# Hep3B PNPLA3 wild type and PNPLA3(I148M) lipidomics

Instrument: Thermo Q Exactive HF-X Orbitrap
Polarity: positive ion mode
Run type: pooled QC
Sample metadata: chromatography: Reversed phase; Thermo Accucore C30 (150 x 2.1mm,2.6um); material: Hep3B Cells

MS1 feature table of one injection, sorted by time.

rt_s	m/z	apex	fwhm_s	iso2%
374	790.5887	7.5e5	99	-
375	614.4838	2.4e6	301	-
375	367.3358	1.1e6	8	-
375	726.6904	7.1e5	16	-
379	401.3411	9.0e5	8	-
383	729.2244	7.3e6	5	42
383	371.1011	1.1e6	6	19
383	707.1689	1.1e6	5	41
383	445.1200	9.7e5	6	24
383	723.1428	9.1e5	5	56
383	955.7086	8.4e5	6	-
383	415.1273	7.8e5	5	-
383	643.1505	5.9e5	7	-
386	615.4872	8.6e5	247	-
387	570.4576	2.6e6	318	-
387	290.2840	6.9e5	6	-
390	747.6792	1.4e6	52	-
391	699.6036	1.7e6	78	-
391	571.4610	8.5e5	83	-
391	984.7297	6.1e5	7	-
392	703.6282	5.4e6	78	-
392	658.5100	2.1e6	252	-
392	739.5738	1.2e6	41	-
392	527.4348	7.6e5	254	-
393	723.6011	7.7e6	79	13
393	745.6567	7.5e6	42	-
394	725.6877	1.7e6	34	-
394	702.5365	1.5e6	261	11
395	312.3260	1.2e6	7	-
397	482.4051	1.8e6	294	-
397	759.6724	1.0e6	42	-
400	681.8451	6.5e5	6	-
402	526.4313	2.3e6	418	-
404	494.3604	1.4e6	7	-
405	519.4885	1.1e6	9	-
408	701.1926	6.3e5	7	-
411	463.3534	1.1e6	26	-
412	538.4235	9.9e5	16	-
419	457.2714	1.4e6	33	-
419	482.3242	9.7e5	36	-
419	859.6058	9.2e5	21	-
422	464.3735	1.7e6	35	-
423	419.3155	5.1e6	34	-
423	665.5979	2.6e6	56	-
423	729.6504	1.4e6	34	-
424	760.6925	7.5e5	52	-
426	683.6084	2.3e6	76	-
426	666.6014	1.4e6	56	-
426	352.2458	6.6e5	9	-
427	718.6462	1.6e6	74	-
427	312.3260	6.9e5	8	-
433	441.2976	5.3e6	37	-
434	338.3416	5.3e6	9	4
434	360.3235	2.3e6	8	-
434	470.4204	1.3e6	10	-
434	492.4024	1.1e6	11	8
434	675.6765	9.2e5	6	16
442	297.2788	1.2e6	7	-
442	519.4886	8.3e5	10	-
443	344.2947	1.5e6	6	-
443	797.1614	1.4e6	5	72
443	217.1047	7.3e5	180	-
444	781.1872	1.3e6	6	58
444	729.6504	9.4e5	47	23
445	803.2430	6.7e6	6	57
445	629.5340	6.3e5	5	-
447	867.5173	2.7e6	6	19
447	889.4992	1.7e6	7	18
447	747.6786	1.3e6	19	-
448	760.6917	6.5e5	18	18
449	745.6566	6.3e6	80	-
453	606.4494	1.5e6	14	-
454	810.5278	1.6e6	13	17
454	564.4024	8.9e5	7	-
454	311.2579	8.7e5	15	-
456	673.5282	2.2e6	13	8
458	650.4757	1.2e6	16	9
458	814.5593	7.8e5	15	26
462	580.4338	7.0e5	13	-
463	538.3869	9.2e5	6	-
463	860.5439	8.1e5	6	-
469	886.5591	1.0e6	7	20
473	836.5438	1.5e6	8	-
473	337.2736	6.2e5	9	-
485	661.5279	1.3e6	13	-
489	547.5198	2.3e6	8	8
489	587.5122	9.0e5	8	-
493	822.5646	9.2e5	14	-
495	886.5592	1.5e6	6	19
495	799.5678	1.2e6	23	-
496	626.2155	8.9e5	10	41
499	853.5572	6.0e5	13	-
500	824.5798	9.0e5	36	-
500	812.5437	8.8e5	8	-
502	676.4913	1.6e6	42	-
502	852.5537	1.0e6	12	-
502	719.5703	1.0e6	15	-
502	774.5642	6.3e5	15	-
502	798.5642	2.2e6	21	-
502	776.5782	1.4e6	17	12
503	800.5770	6.5e5	25	-
506	664.4910	6.6e5	16	-
507	687.5436	9.1e5	22	-
509	774.5040	7.5e5	14	-
509	788.5456	5.9e5	11	-
510	522.3919	6.1e5	9	-
511	877.2617	6.4e6	5	61
513	448.3908	9.5e5	8	-
514	717.5541	2.3e6	11	-
514	429.3726	1.9e6	7	-
514	430.3797	1.7e6	9	6
514	679.5750	1.4e6	23	-
514	469.3652	1.2e6	7	-
515	710.4755	1.5e6	7	-
517	271.1515	8.4e5	165	-
518	431.3518	8.9e5	7	-
522	828.5537	1.7e6	15	-
524	812.5434	5.3e6	7	-
524	313.2735	2.5e6	7	-
524	795.5167	1.4e6	7	16
524	520.4337	9.1e5	8	-
524	659.5999	7.5e5	25	-
524	566.4542	2.2e6	19	74
524	637.6242	1.2e6	25	-
524	498.4514	1.0e6	8	-
524	817.4985	8.7e5	8	17
525	1022.6623	9.4e5	6	23
525	595.4718	5.9e5	7	-
526	874.5435	1.5e6	5	17
527	657.5927	5.7e6	26	-
527	597.4880	1.4e6	5	-
527	639.5823	1.2e6	26	-
529	674.6197	8.0e5	25	-
531	854.5693	1.9e6	11	-
532	738.5307	9.3e5	8	-
533	801.5229	1.1e6	18	-
533	860.6090	5.9e5	6	-
534	843.5142	8.1e6	8	13
534	702.5065	4.6e6	16	-
534	803.5214	2.9e6	7	7
534	750.5640	2.3e6	8	-
534	722.5332	1.3e6	12	-
534	865.4961	1.3e6	9	15
534	859.4822	1.2e6	10	25
534	712.5275	9.1e5	12	-
534	1659.0848	8.7e5	5	54
534	649.5192	7.0e5	9	-
534	697.5252	5.2e6	9	12
534	900.5593	3.5e6	7	16
534	623.5029	2.7e6	7	12
534	878.5691	2.0e6	10	24
534	883.5329	1.2e6	5	14
537	782.4966	2.4e6	8	13
540	271.1515	7.0e5	25	-
543	657.5926	4.6e6	28	-
543	311.2579	3.2e6	17	-
543	747.5170	1.8e6	18	-
543	639.5824	1.0e6	34	-
543	679.5765	9.0e5	19	-
543	772.5486	7.2e5	21	-
543	674.6197	6.4e5	27	-
544	764.5440	4.2e6	17	-
544	769.4990	9.9e5	11	-
544	808.5128	1.0e6	10	-
545	888.5602	6.4e5	5	-
546	706.4802	8.3e5	7	-
546	730.5302	7.6e5	38	-
546	290.2688	6.1e5	113	-
547	683.6086	2.2e6	82	-
547	637.6244	1.0e6	22	-
548	800.5195	2.3e6	12	-
548	864.5749	1.0e6	9	-
548	1153.7205	8.8e5	5	-
548	214.4867	6.0e5	16	-
549	659.6004	6.0e5	24	-
550	716.4634	1.5e6	11	15
551	690.5061	1.8e6	43	-
551	684.6116	1.2e6	85	-
551	739.5146	1.1e6	11	-
552	814.5592	2.7e6	9	-
552	361.2735	1.3e6	9	-
552	797.5305	7.8e5	8	-
553	758.4724	7.7e5	5	-
553	595.4725	6.8e5	5	-
553	673.3676	6.2e5	11	-
556	854.5691	7.3e6	11	19
556	824.5819	1.4e6	13	-
556	800.5790	7.8e5	20	-
557	387.2890	1.1e6	10	-
557	659.5129	8.0e5	18	-
558	634.4796	1.1e6	13	-
558	1010.6625	7.9e5	7	-
559	840.5739	2.5e6	10	21
559	823.5476	7.5e5	7	-
562	826.5354	3.4e6	22	-
562	743.4805	8.5e5	17	-
563	623.5027	6.0e6	5	10
563	883.5325	2.4e6	5	15
563	704.4491	1.6e6	24	-
563	905.5157	1.0e6	6	-
